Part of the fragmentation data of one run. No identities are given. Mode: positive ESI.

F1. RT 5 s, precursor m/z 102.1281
(60.0454; 100.0); (102.1253; 95.4); (60.0819; 26.7); (58.0662; 2.4); (74.0978; 2.0)

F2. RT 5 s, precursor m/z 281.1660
(151.0278; 100.0); (150.0264; 87.7); (149.0225; 65.2); (281.1623; 29.6); (207.0918; 17.2);
(206.0889; 7.7); (121.0253; 5.6); (123.0320; 3.7); (122.0320; 3.4); (205.0835; 3.2);
(98.9770; 2.4)

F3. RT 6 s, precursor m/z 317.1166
(317.1172; 100.0); (256.9665; 39.4); (282.2440; 8.2); (98.9747; 6.2); (257.0238; 4.3);
(196.9204; 3.7); (298.9463; 3.7); (258.2516; 3.6); (300.1885; 3.2); (300.2801; 2.3);
(256.9426; 2.3); (299.0280; 1.8); (81.0685; 1.8); (256.8881; 1.7)

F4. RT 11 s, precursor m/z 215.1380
(113.9469; 100.0); (154.9724; 94.2); (173.1221; 82.2); (131.0776; 44.9); (173.0862; 30.6);
(154.9278; 26.9); (197.1132; 17.4); (123.0789; 15.5); (89.0317; 14.7); (174.0018; 13.7);
(131.9537; 13.3); (198.1146; 13.0); (180.0634; 12.4); (112.9176; 11.9)

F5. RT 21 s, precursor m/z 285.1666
(179.0342; 100.0); (177.0380; 70.7); (71.0360; 27.9); (88.0615; 21.5); (73.0321; 7.6);
(268.1440; 7.5); (201.1179; 7.2); (267.1135; 7.1); (142.0816; 6.7); (90.0589; 6.2);
(243.1026; 6.2); (155.0276; 6.0); (105.0861; 4.7); (184.0875; 3.8)

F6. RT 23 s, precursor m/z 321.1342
(321.1310; 100.0); (138.9375; 52.0); (112.8951; 48.2); (140.9361; 27.8); (220.9417; 27.0);
(246.7852; 18.3); (114.8930; 16.4); (222.9402; 14.7); (222.9895; 14.0); (238.9138; 13.4);
(238.8777; 13.0); (155.0695; 12.4); (244.7869; 7.4); (260.9312; 5.6)

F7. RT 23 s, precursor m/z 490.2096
(294.8737; 100.0); (112.8959; 99.8); (292.8750; 86.8); (310.8480; 48.1); (136.9395; 47.5);
(114.8932; 47.4); (293.8808; 39.6); (392.8521; 31.8); (234.9180; 31.1); (308.8534; 28.9);
(309.8567; 20.5); (332.8946; 14.9); (316.9236; 14.0); (212.8669; 13.3)

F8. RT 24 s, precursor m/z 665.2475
(292.8747; 100.0); (316.9212; 74.5); (136.9400; 68.9); (566.9335; 66.2); (566.7693; 56.5);
(234.9166; 55.1); (665.2377; 45.9); (318.9226; 44.7); (564.9291; 42.6); (294.8734; 41.8);
(332.8936; 41.7); (112.8958; 40.9); (578.9013; 39.3); (566.7460; 38.9)

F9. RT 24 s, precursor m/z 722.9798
(292.8765; 100.0); (624.7171; 97.5); (294.8723; 95.1); (526.7406; 88.3); (624.8874; 85.6);
(316.9193; 67.8); (542.7118; 64.2); (542.8844; 55.8); (526.9091; 53.8); (234.9167; 52.6);
(270.8300; 48.1); (136.9391; 47.5); (296.8711; 46.9); (444.7351; 45.9)

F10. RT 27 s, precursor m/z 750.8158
(750.8158; 100.0); (292.8771; 49.6); (570.8318; 38.7); (472.8529; 28.7); (652.8369; 26.4);
(554.8617; 24.0); (316.9205; 15.8); (456.8802; 13.5); (488.8306; 12.3); (308.8484; 7.7);
(496.9027; 7.5); (276.9026; 7.4); (332.8988; 7.0); (586.8026; 6.7)

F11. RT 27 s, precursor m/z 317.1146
(136.9397; 100.0); (218.9429; 47.3); (317.1150; 35.2); (234.9171; 21.5); (256.9822; 4.2)

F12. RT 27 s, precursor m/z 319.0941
(319.0975; 100.0); (138.9380; 40.0); (136.9397; 25.7); (220.9412; 24.7); (236.9165; 12.8);
(218.9429; 11.0); (274.9106; 5.8); (94.9297; 3.1); (234.9166; 3.0); (220.9001; 2.5);
(258.9817; 2.2); (160.9006; 1.5); (176.8761; 1.4); (244.7921; 1.1)

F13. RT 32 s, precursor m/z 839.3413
(453.1666; 100.0); (425.1360; 50.4); (839.3406; 12.3)

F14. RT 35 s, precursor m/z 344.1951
(327.0771; 100.0); (286.1456; 65.9); (327.0104; 63.3); (59.0618; 56.0); (327.2311; 40.2);
(250.9992; 28.4); (174.9898; 26.3); (98.9828; 26.2); (201.0534; 24.4); (309.2388; 21.4);
(291.2303; 21.3); (277.1817; 12.4); (291.1882; 10.8); (285.2703; 9.0)

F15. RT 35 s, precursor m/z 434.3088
(417.2180; 100.0); (119.0849; 44.8); (120.0880; 28.6); (135.0793; 17.9); (136.0827; 12.9);
(283.1430; 9.4); (121.0913; 8.1); (282.1414; 6.0); (434.3116; 5.3); (137.0856; 5.0);
(416.2139; 4.7); (107.0847; 3.6); (281.1366; 2.8); (399.2062; 2.6)

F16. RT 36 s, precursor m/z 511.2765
(453.1640; 100.0); (511.2824; 18.3); (437.1948; 17.7); (97.0756; 8.3)

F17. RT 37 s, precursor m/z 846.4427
(415.2112; 100.0); (432.2379; 51.8); (846.4442; 21.5); (119.0847; 11.7); (281.1379; 9.3);
(135.0796; 4.0); (397.1997; 3.0); (295.1168; 2.8)

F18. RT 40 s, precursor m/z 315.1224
(149.0582; 100.0); (105.0334; 11.1); (315.1245; 7.2); (280.2306; 2.5)

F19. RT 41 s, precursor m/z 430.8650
(133.0627; 100.0); (297.1353; 85.8); (415.2152; 24.6); (279.1237; 22.5); (414.2013; 20.6);
(119.0853; 16.2); (395.2984; 12.7); (396.1898; 9.1); (120.0885; 8.4); (413.1888; 8.4);
(413.3112; 7.7); (135.0802; 6.7); (367.2940; 5.9); (151.0747; 5.5)

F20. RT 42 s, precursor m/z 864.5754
(453.1701; 100.0); (415.2156; 71.0); (454.1698; 33.8); (417.2212; 31.2); (432.2134; 28.8);
(450.1904; 28.7); (450.3136; 25.1); (433.2179; 21.0); (416.2353; 20.6); (450.2699; 17.1);
(449.2519; 17.1); (432.2459; 16.2); (297.1339; 15.6); (416.2062; 14.1)

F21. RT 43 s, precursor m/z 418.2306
(120.0882; 100.0); (119.0844; 96.4); (121.0919; 26.7); (135.0785; 13.5); (136.0828; 10.3);
(133.0645; 7.1); (284.1446; 6.1); (122.0942; 6.0); (249.1140; 5.2); (400.2094; 5.0);
(283.1425; 5.0); (137.0866; 4.6); (107.0836; 4.2); (134.0683; 3.1)

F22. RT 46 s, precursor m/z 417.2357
(119.0853; 100.0); (120.0886; 66.8); (121.0919; 18.9); (135.0797; 13.4); (136.0832; 9.7);
(283.1448; 5.3); (282.1403; 3.9); (399.2074; 3.7); (137.0854; 3.7); (107.0858; 3.4);
(133.0642; 3.2); (134.0681; 2.5); (91.0549; 2.4); (297.1259; 2.3)

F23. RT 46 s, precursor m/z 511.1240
(453.1691; 100.0); (511.1273; 79.2); (437.1979; 31.9); (494.2181; 13.7); (97.0763; 12.6);
(96.9229; 11.4); (452.1670; 9.7); (388.1890; 3.7); (476.3830; 3.2); (451.1631; 3.0);
(395.0956; 2.4); (493.1379; 2.1)

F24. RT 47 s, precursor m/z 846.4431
(415.2119; 100.0); (432.2391; 30.3); (846.4458; 17.6); (119.0852; 8.4); (281.1381; 6.7);
(135.0796; 2.4)

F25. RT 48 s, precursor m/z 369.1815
(369.1840; 100.0); (313.1205; 99.0); (257.0577; 15.1); (83.0494; 10.0); (175.0148; 8.0);
(227.0479; 3.9); (352.2780; 2.9)

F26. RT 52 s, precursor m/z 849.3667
(435.1584; 100.0); (849.3744; 32.5); (437.1931; 21.7); (453.1688; 17.0); (416.2139; 6.0);
(417.2186; 6.0); (415.2094; 2.7); (418.2223; 2.7)

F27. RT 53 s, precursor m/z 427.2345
(427.2335; 100.0); (59.0627; 19.2); (410.3105; 6.6); (391.3242; 5.7); (119.0878; 2.4);
(409.3324; 1.9); (391.3532; 1.4); (409.3153; 1.2); (230.2495; 1.1); (363.3208; 1.0);
(284.1925; 0.8); (177.1144; 0.8); (284.1745; 0.6); (410.1726; 0.6)

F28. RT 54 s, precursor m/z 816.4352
(415.2133; 100.0); (251.1265; 44.2); (816.4418; 42.9); (402.2296; 39.8); (432.2388; 37.6);
(385.2015; 29.4); (133.0653; 8.8); (119.0853; 7.9); (281.1366; 7.0); (453.1796; 4.4);
(420.1744; 3.5); (135.0794; 3.2); (367.1934; 3.2); (474.2831; 3.2)

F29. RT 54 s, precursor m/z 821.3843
(437.1935; 100.0); (407.1823; 77.4); (821.3852; 62.5); (453.1674; 47.7); (423.1609; 3.7);
(479.2473; 2.9); (435.1586; 2.5)

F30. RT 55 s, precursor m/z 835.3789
(437.1942; 100.0); (421.2066; 72.6); (453.1655; 12.9); (420.1878; 7.0); (421.1385; 3.2);
(419.1877; 2.8); (423.1543; 2.4); (435.1512; 2.2); (451.1811; 2.2)

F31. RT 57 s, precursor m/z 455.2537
(455.2541; 100.0); (59.0625; 28.3); (438.2354; 2.2); (119.0854; 1.6)

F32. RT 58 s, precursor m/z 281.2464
(151.0280; 100.0); (150.0267; 77.1); (149.0234; 48.0); (133.0638; 38.6); (281.2490; 21.8);
(207.0927; 13.9); (135.0801; 11.4); (206.0881; 8.2); (245.2236; 6.5); (105.0714; 5.0);
(263.2335; 4.9); (121.0271; 4.5); (122.0297; 4.3); (109.1002; 4.1)

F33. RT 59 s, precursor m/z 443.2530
(443.2531; 100.0); (59.0624; 24.6); (389.3410; 17.7); (407.3562; 7.6); (425.3623; 6.1);
(119.0867; 2.6); (371.3326; 2.5); (390.3439; 1.5); (408.3492; 1.2); (264.1257; 1.1);
(397.2489; 1.0); (425.3786; 0.9); (408.3172; 0.8); (147.1155; 0.8)

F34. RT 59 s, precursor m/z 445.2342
(445.2347; 100.0); (59.0630; 20.2); (428.2254; 10.2); (119.0854; 4.4); (428.2046; 4.4);
(410.3201; 4.2); (364.3279; 3.4); (427.3194; 3.1); (428.3399; 2.6); (391.3529; 2.5);
(120.0890; 2.5); (427.2976; 2.3); (392.3291; 2.2); (102.1314; 2.2)

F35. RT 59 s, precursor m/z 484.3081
(484.3086; 100.0); (431.3496; 90.8); (467.3734; 83.3); (449.3611; 67.9); (403.3575; 55.2);
(413.3430; 42.6); (88.1126; 29.3); (389.3426; 13.7); (421.3631; 8.4); (327.2018; 7.0);
(395.3318; 6.1); (273.2585; 5.4); (385.3459; 5.1); (291.2338; 4.5)

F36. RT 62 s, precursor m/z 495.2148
(495.2146; 100.0); (184.0738; 10.8); (435.1583; 3.6); (185.0745; 3.1); (477.3249; 1.8);
(437.3734; 1.0); (414.3541; 0.8); (125.0003; 0.7); (437.1889; 0.6); (59.0620; 0.6);
(431.3630; 0.5)

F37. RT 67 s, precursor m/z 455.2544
(455.2528; 100.0); (59.0623; 37.9); (437.3524; 3.5); (419.3520; 3.4); (437.3163; 2.6);
(401.3526; 2.5); (391.3668; 1.5); (307.2523; 1.4); (391.3471; 1.4); (395.1742; 1.3);
(395.3594; 1.0); (384.3241; 0.9); (377.3363; 0.9); (438.3456; 0.8)

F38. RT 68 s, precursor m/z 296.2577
(149.0232; 100.0); (279.1595; 20.2); (205.0864; 12.5); (296.2577; 6.5); (121.0280; 3.5);
(57.0728; 2.1)

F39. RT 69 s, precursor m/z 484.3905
(467.3674; 100.0); (484.3873; 90.5); (431.3535; 49.1); (449.3624; 44.8); (403.3605; 36.6);
(413.3440; 25.6); (421.3668; 22.6); (389.3450; 10.1); (88.1132; 9.4); (133.0865; 7.2);
(407.3510; 4.8); (327.1989; 4.2); (385.3524; 3.8); (395.3225; 3.6)

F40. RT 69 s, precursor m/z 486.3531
(486.3541; 100.0); (433.3663; 44.3); (415.3532; 35.5); (451.3827; 25.2); (405.3733; 24.8);
(88.1119; 24.5); (469.3882; 24.0); (397.3421; 12.1); (451.3451; 11.1); (469.3675; 11.1);
(391.3615; 6.8); (423.3732; 6.3); (450.3711; 5.5); (387.3686; 4.8)

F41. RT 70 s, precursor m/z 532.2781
(532.2810; 100.0); (473.2093; 14.3); (515.3640; 5.0); (104.1076; 3.2); (497.3681; 1.7);
(403.2397; 1.1); (431.2444; 0.9); (515.3931; 0.9); (281.2519; 0.8); (118.1002; 0.6);
(321.2259; 0.6); (318.2768; 0.6); (277.2318; 0.5)

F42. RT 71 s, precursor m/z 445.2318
(445.2358; 100.0); (59.0622; 19.4); (427.3290; 6.7); (392.3594; 3.4); (428.3385; 2.0);
(428.2325; 1.6); (427.2992; 1.6); (88.1146; 1.3); (281.2420; 1.3); (428.2991; 1.2);
(400.2393; 1.1); (316.1698; 1.0); (296.9984; 0.7); (287.0974; 0.6)

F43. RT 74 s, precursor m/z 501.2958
(501.2971; 100.0); (59.0628; 17.0); (465.3723; 1.5); (483.3540; 0.9); (484.3548; 0.9);
(419.1812; 0.8); (419.2007; 0.7)

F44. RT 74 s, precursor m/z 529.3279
(529.3298; 100.0); (512.4053; 11.5); (494.3946; 11.0); (59.0619; 5.5); (476.3779; 4.4);
(470.2112; 3.9); (516.3054; 3.0); (469.1690; 2.4); (520.8637; 2.2); (458.3666; 2.2);
(436.7718; 1.8); (350.3135; 1.5); (386.2704; 1.4); (476.3912; 1.3)

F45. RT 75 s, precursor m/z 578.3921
(520.3401; 100.0); (578.3921; 15.4); (184.0733; 14.2); (502.3285; 6.7)

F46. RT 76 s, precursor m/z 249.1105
(133.0648; 100.0); (249.1124; 35.1); (105.0705; 13.8); (143.0844; 5.7); (231.1130; 4.8);
(79.0565; 3.9); (159.1204; 3.7); (123.0757; 2.6); (166.1324; 2.5); (103.0526; 2.4);
(151.0734; 2.2); (99.0445; 2.2); (171.1249; 2.1)

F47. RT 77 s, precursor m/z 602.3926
(544.3404; 100.0); (602.3905; 13.6); (184.0726; 9.3); (526.3307; 5.4); (104.1073; 2.6)

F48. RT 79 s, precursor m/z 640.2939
(640.2936; 100.0); (558.2961; 49.8); (542.3229; 38.0); (537.1901; 17.9); (483.2484; 13.2);
(499.2222; 8.6); (477.1747; 4.8); (262.0800; 2.9); (104.1070; 2.7); (203.0052; 2.5);
(582.2888; 2.3); (520.3456; 2.2); (605.4435; 1.9); (566.3338; 1.9)

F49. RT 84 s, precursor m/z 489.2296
(489.2280; 100.0); (59.0631; 20.3); (105.0712; 4.0); (416.2177; 2.4); (472.2824; 1.9);
(369.1708; 1.9); (431.1780; 1.8); (472.4236; 1.8); (249.1071; 1.4); (471.3609; 1.2);
(383.1617; 1.2); (415.2179; 1.1); (119.0486; 1.0); (392.3488; 1.0)

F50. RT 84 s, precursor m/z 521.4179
(184.0731; 100.0); (503.3344; 68.6); (185.0758; 34.3); (104.1073; 25.6); (105.1104; 7.4);
(124.9993; 6.7); (519.6866; 6.5); (338.2793; 4.8); (86.0973; 4.2); (444.2608; 3.4);
(258.1111; 3.2); (166.0626; 2.0)

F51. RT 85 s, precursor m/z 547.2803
(547.2726; 100.0); (184.0733; 71.4); (530.3747; 37.7); (529.3486; 16.1); (185.0762; 15.6);
(59.0625; 10.8); (404.2339; 8.2); (292.2355; 5.0); (104.1069; 3.7); (403.2338; 3.6);
(119.0830; 3.6); (545.6171; 3.6); (291.2318; 3.4); (529.4439; 2.8)

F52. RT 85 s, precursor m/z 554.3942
(496.3409; 100.0); (184.0730; 34.7); (554.3946; 20.4); (519.4039; 8.0); (537.4160; 6.3);
(501.3985; 3.4); (478.3243; 2.6); (413.2728; 2.4); (495.2779; 2.1)

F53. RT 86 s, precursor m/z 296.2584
(149.0234; 100.0); (279.1593; 23.3); (205.0859; 20.7); (296.2595; 7.5); (121.0287; 3.7)

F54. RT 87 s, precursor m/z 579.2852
(301.1413; 100.0); (521.3432; 100.0); (520.3412; 12.5); (184.0724; 7.3); (503.3338; 5.4);
(519.3267; 4.5)

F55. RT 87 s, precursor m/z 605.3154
(605.3224; 100.0); (547.3601; 30.0); (317.1772; 6.0); (545.3174; 5.6); (59.0634; 4.6);
(184.0733; 4.1); (546.3653; 3.9); (520.3392; 2.5); (545.3907; 1.9); (529.3455; 1.6);
(185.0764; 1.0); (377.1184; 0.9); (587.3849; 0.8); (529.3649; 0.8)

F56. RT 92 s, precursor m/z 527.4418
(527.4395; 100.0); (59.0620; 20.5); (510.3231; 1.2); (518.3218; 1.1); (104.1095; 1.0);
(502.3444; 1.0); (525.7715; 1.0); (510.2995; 0.9); (478.3431; 0.9); (474.3789; 0.8);
(368.1870; 0.7); (184.0702; 0.6); (519.3018; 0.5); (510.4162; 0.5)

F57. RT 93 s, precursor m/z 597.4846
(597.4794; 100.0); (496.3389; 25.6); (59.0625; 9.7); (535.2875; 3.1); (319.1108; 2.9);
(184.0728; 2.5); (497.3459; 1.7); (104.1059; 1.5); (537.2856; 1.3); (518.3184; 1.2);
(317.1110; 1.2); (319.2161; 1.0); (580.4308; 1.0); (478.3439; 0.9)

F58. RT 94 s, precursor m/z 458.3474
(458.3483; 100.0); (441.3233; 74.5); (315.1815; 35.0); (405.3370; 11.0); (291.2310; 7.9);
(121.0655; 6.7); (133.0843; 5.5); (253.2167; 5.2); (423.3433; 5.1); (165.0859; 4.7);
(377.3414; 4.2); (281.2462; 4.0); (400.3439; 3.5); (247.2106; 3.5)

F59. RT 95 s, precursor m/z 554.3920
(496.3396; 100.0); (554.3931; 14.8); (184.0730; 12.0); (478.3297; 7.8); (104.1070; 2.6)

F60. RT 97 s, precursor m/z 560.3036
(560.3093; 100.0); (501.2369; 19.8); (543.4039; 5.9); (543.4488; 3.1); (162.9540; 2.5);
(525.4347; 2.1); (558.5114; 1.8); (507.4313; 1.5); (339.2905; 1.4); (374.2531; 1.1);
(403.2276; 1.0); (459.2521; 1.0); (502.3387; 0.9); (104.1049; 0.9)

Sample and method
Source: Homo sapiens
Study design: Plasma from bariatric weight loss clinic patients with different glycemic status (normoglycemic, pre-diabetic, diabetic) and with or without neuropathy was profiled by untargeted metabolomics. The design allows comparing glycemic groups and neuropathy status.
This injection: clinical group: diabetic; material: plasma; method: reversed-phase LC-MS positive mode QTOF; neuropathy: present
Data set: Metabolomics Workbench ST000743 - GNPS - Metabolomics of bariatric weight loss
